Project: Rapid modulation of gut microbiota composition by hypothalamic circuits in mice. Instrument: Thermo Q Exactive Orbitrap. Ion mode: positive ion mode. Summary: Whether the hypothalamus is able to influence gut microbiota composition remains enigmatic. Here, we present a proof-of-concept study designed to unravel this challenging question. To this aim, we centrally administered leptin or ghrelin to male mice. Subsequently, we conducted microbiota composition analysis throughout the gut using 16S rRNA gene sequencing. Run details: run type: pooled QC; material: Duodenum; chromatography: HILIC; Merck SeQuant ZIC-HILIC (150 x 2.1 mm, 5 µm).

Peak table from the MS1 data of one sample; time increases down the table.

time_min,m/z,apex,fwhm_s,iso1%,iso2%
15.34,192.077,4.3e4,64,-,-
15.34,152.054,2.7e4,35,-,-
15.40,141.113,7.8e5,22,-,-
15.40,319.140,4.0e5,16,-,-
15.40,240.171,1.6e5,19,-,-
15.40,203.139,1.2e5,64,-,-
15.40,215.139,9.4e4,68,-,-
15.40,229.155,9.0e4,16,-,-
15.40,173.092,8.6e4,39,-,-
15.40,222.149,6.5e4,71,-,-
15.40,217.155,5.8e4,58,-,-
15.40,154.086,3.8e4,177,-,-
15.40,170.117,3.6e4,74,-,-
15.40,292.227,3.4e4,48,-,-
15.40,212.103,3.1e4,196,-,-
15.40,188.128,3.1e4,45,-,-
15.40,184.108,3.1e4,71,-,-
15.40,183.113,3.0e4,42,-,-
15.40,146.096,2.7e4,35,-,-
15.40,210.124,2.6e4,39,-,-
15.40,295.227,2.5e4,19,-,-
15.40,380.326,2.4e4,19,-,-
15.40,392.315,2.2e4,39,-,-
15.40,208.133,2.2e4,19,-,-
15.45,227.916,6.3e4,55,-,-
15.45,359.240,4.3e4,13,-,-
15.45,438.321,2.2e4,26,-,-
15.45,73.084,2.0e4,58,-,-
15.51,292.202,5.9e5,13,18,-
15.51,260.197,5.0e5,16,15,-
15.51,91.029,2.7e4,45,-,-
15.56,317.218,1.5e5,19,-,-
15.56,83.057,1.4e5,19,-,-
15.56,361.244,5.7e4,55,-,-
15.56,84.066,5.7e4,16,-,-
15.56,154.061,2.1e4,58,-,-
15.56,157.134,2.0e4,23,-,-
15.61,190.097,6.0e4,19,-,-
15.67,104.071,1.1e6,42,-,-
15.67,139.119,1.1e6,16,-,-
15.67,94.062,3.4e5,10,-,-
15.67,86.096,3.3e5,23,-,-
15.67,156.072,3.2e5,29,-,-
15.67,162.076,1.5e5,23,-,-
15.67,180.087,1.2e5,13,-,-
15.67,133.032,9.8e4,45,-,-
15.67,118.091,3.6e4,87,-,-
15.67,172.108,3.2e4,109,-,-
15.67,441.340,2.9e4,171,-,-
15.72,137.046,9.9e5,16,-,-
15.72,151.035,8.9e5,55,4,11
15.72,176.113,2.4e5,26,-,-
15.72,165.051,2.4e5,52,-,-
15.72,83.040,1.7e5,64,-,-
15.72,192.062,1.3e5,52,-,-
15.72,125.076,1.3e5,48,-,-
15.72,152.036,9.9e4,58,-,-
15.72,110.060,9.6e4,87,-,-
15.72,117.066,6.8e4,26,-,-
15.72,79.043,6.3e4,19,-,-
15.72,383.203,5.8e4,13,-,-
15.72,94.045,5.3e4,68,-,-
15.72,81.025,5.2e4,48,-,-
15.72,152.054,5.2e4,19,-,-
15.72,142.026,4.1e4,187,-,-
15.72,372.289,2.9e4,29,-,-
15.72,308.091,2.9e4,39,-,-
15.72,179.118,2.6e4,23,-,-
15.72,424.305,2.6e4,55,-,-
15.72,206.077,2.2e4,23,-,-
15.77,114.100,4.8e4,45,-,-
15.77,110.008,3.9e4,55,-,-
15.77,170.081,3.7e4,52,-,-
15.77,170.041,2.8e4,39,-,-
15.77,174.149,2.2e4,42,-,-
15.83,255.145,1.6e5,16,-,-
15.83,80.033,3.0e4,55,-,-
15.83,123.040,2.9e4,45,-,-
15.83,201.976,2.9e4,39,-,-
15.83,167.048,2.9e4,61,-,-
15.83,85.076,2.7e4,19,-,-
15.83,222.112,2.2e4,19,-,-
15.83,227.925,2.2e4,13,-,-
15.88,388.254,1.2e5,26,-,-
15.88,347.228,1.1e5,16,-,-
15.88,192.944,9.8e4,48,-,-
15.88,168.025,7.1e4,35,-,-
15.88,82.053,6.8e4,129,-,-
15.88,135.003,4.4e4,48,-,-
15.88,121.974,4.1e4,26,-,-
15.88,310.310,3.9e4,290,-,-
15.88,123.099,3.6e4,32,-,-
15.88,177.996,2.8e4,29,-,-
15.88,208.039,2.7e4,48,-,-
15.88,104.037,2.4e4,48,-,-
15.88,91.088,2.3e4,55,-,-
15.88,198.004,2.1e4,51,-,-
15.88,175.087,2.0e4,22,-,-
15.93,170.092,3.2e5,19,-,-
15.93,66.034,2.2e5,23,-,-
15.93,271.152,1.5e5,13,-,-
15.93,418.266,4.9e4,13,-,-
15.93,95.064,4.5e4,29,-,-
15.93,115.123,2.8e4,232,-,-
15.93,82.945,2.7e4,22,-,-
15.93,228.007,2.3e4,64,-,-
15.99,260.197,4.3e5,13,-,-
16.10,259.086,3.5e5,16,-,-
16.10,195.993,2.3e4,29,-,-
16.15,110.071,5.2e5,16,-,-
16.15,227.125,3.4e5,61,11,-
16.15,156.082,1.1e5,10,-,-
16.15,156.083,1.0e5,13,-,-
16.15,93.045,9.1e4,361,-,-
16.15,256.001,9.0e4,19,-,-
16.15,164.092,6.1e4,39,-,-
16.15,194.033,6.1e4,13,-,-
16.15,114.073,5.1e4,345,-,-
16.15,122.060,4.7e4,289,-,-
16.15,224.051,4.4e4,13,-,-
16.15,245.972,3.7e4,16,-,-
16.20,124.100,6.6e5,13,-,-
16.20,72.081,6.0e5,158,-,-
16.20,200.041,3.8e5,19,-,-
16.20,94.062,3.8e5,13,-,-
16.20,187.070,2.6e5,19,-,-
16.20,157.074,1.9e5,13,-,-
16.20,164.085,1.6e5,13,-,-
16.20,91.052,1.3e5,13,-,-
16.20,209.052,1.1e5,51,-,-
16.20,306.159,9.1e4,13,-,-
16.20,216.014,7.4e4,13,-,-
16.20,317.218,5.7e4,13,-,-
16.20,277.983,5.4e4,13,-,-
16.20,272.991,4.9e4,13,-,-
16.20,294.973,4.2e4,13,-,-
16.20,267.954,3.5e4,16,-,-
16.20,202.144,2.4e4,19,-,-
16.20,380.326,2.0e4,38,-,-
16.26,114.074,3.4e4,93,-,-
16.31,66.034,2.2e5,132,-,-
16.31,83.081,1.3e5,16,-,-
16.31,81.047,1.2e5,77,-,-
16.31,285.018,6.6e4,19,-,-
16.31,100.050,4.1e4,209,-,-
16.31,106.039,3.3e4,87,-,-
16.31,294.227,3.2e4,235,-,-
16.31,156.102,2.8e4,193,-,-
16.31,75.057,2.7e4,64,-,-
16.31,154.061,2.5e4,32,-,-
16.36,123.055,5.9e5,22,-,-
16.36,192.944,9.3e4,13,-,-
16.36,124.087,8.5e4,29,-,-
16.36,174.124,3.9e4,116,-,-
16.36,202.155,3.1e4,293,-,-
16.36,144.138,2.4e4,42,-,-
16.36,330.279,2.4e4,58,-,-
16.42,161.128,8.7e4,16,-,-
16.42,95.057,4.0e4,154,-,-
16.42,222.134,2.8e4,19,-,-
16.42,152.118,2.8e4,45,-,-
16.42,132.003,2.7e4,96,-,-
16.42,195.149,2.0e4,29,-,-
16.47,79.990,7.5e5,235,-,-
16.47,82.048,7.2e5,161,-,-
16.47,74.060,6.3e5,64,-,-
16.47,175.144,3.8e5,16,-,-
16.47,347.228,1.3e5,13,-,-
16.47,128.107,9.9e4,840,-,-
16.47,511.096,5.7e4,13,-,-
16.47,123.100,5.0e4,32,-,-
16.47,253.129,4.9e4,26,-,-
16.47,312.177,4.1e4,77,-,-
16.47,212.139,3.2e4,39,-,-
16.47,129.105,3.1e4,77,-,-
16.47,189.102,2.9e4,142,-,-
16.47,72.044,2.6e4,84,-,-
16.47,113.107,2.5e4,51,-,-
16.47,145.097,2.5e4,32,-,-
16.47,156.113,2.4e4,42,-,-
16.47,118.122,2.4e4,64,-,-
16.47,326.305,2.2e4,19,-,-
16.52,88.076,7.9e5,438,-,-
16.52,141.113,7.1e5,64,-,-
16.52,83.058,4.5e5,90,-,-
16.52,136.048,3.7e5,64,-,-
16.52,274.187,3.4e5,16,-,-
16.52,489.114,2.6e5,16,-,-
16.52,146.165,2.2e5,16,-,-
16.52,219.083,1.6e5,13,-,-
16.52,260.096,1.6e5,13,-,-
16.52,130.097,1.5e5,13,-,-
16.52,282.078,1.5e5,16,-,-
16.52,158.092,1.1e5,13,-,-
16.52,213.075,1.0e5,13,-,-
16.52,275.043,1.0e5,13,-,-
16.52,110.060,9.7e4,119,-,-
16.52,152.022,4.8e4,100,-,-
16.52,295.068,4.1e4,13,-,-
16.52,278.153,4.1e4,13,-,-
